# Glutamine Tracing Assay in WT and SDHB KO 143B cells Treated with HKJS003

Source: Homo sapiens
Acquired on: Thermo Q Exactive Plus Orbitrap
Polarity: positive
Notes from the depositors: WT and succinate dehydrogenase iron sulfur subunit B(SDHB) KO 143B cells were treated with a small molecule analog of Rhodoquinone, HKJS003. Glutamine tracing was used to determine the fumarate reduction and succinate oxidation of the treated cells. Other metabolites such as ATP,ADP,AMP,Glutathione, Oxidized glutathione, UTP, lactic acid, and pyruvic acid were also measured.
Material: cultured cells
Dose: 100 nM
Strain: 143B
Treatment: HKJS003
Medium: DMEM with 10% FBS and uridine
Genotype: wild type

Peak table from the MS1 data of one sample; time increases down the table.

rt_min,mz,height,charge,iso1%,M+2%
0.07,126.128,1.8e5,-,-,-
0.10,128.144,2.2e5,-,-,-
0.10,112.112,1.1e5,-,-,-
0.10,95.086,7.5e4,-,-,-
0.10,178.159,3.4e4,-,-,-
0.10,135.117,3.0e4,-,-,-
0.12,110.097,2.8e4,-,-,-
0.15,168.175,2.6e4,-,-,-
0.17,659.513,2.4e4,-,-,-
0.24,124.059,2.5e4,-,-,-
0.24,143.040,2.3e4,-,-,-
0.32,680.481,2.8e4,-,-,-
0.32,198.149,2.4e4,-,-,-
0.32,687.202,2.3e4,-,-,-
0.37,168.102,2.6e4,-,-,-
0.37,217.163,2.4e4,-,-,-
0.39,182.118,2.5e4,-,-,-
0.44,256.176,3.4e4,-,-,-
0.46,378.358,3.1e4,-,-,-
0.49,127.123,3.2e4,-,-,-
0.49,183.186,2.7e4,-,-,-
0.51,164.120,2.8e4,-,-,-
0.51,126.078,2.3e4,-,-,-
0.54,154.990,4.4e5,-,-,-
0.54,158.986,4.2e4,-,-,-
0.56,90.092,5.3e5,-,-,-
0.56,130.155,8.1e4,-,-,-
0.56,197.129,2.3e4,-,-,-
0.58,105.063,4.4e4,-,-,-
0.58,163.098,3.2e4,-,-,-
0.58,227.201,2.9e4,-,-,-
0.58,199.133,2.4e4,-,-,-
0.61,105.045,8.8e4,-,-,-
0.63,305.269,2.5e4,-,-,-
0.63,198.185,2.5e4,-,-,-
0.63,259.190,2.4e4,-,-,-
0.63,228.123,2.3e4,-,-,-
0.66,130.154,1.1e5,-,-,-
0.66,222.112,4.0e4,-,-,-
0.66,133.086,3.2e4,-,-,-
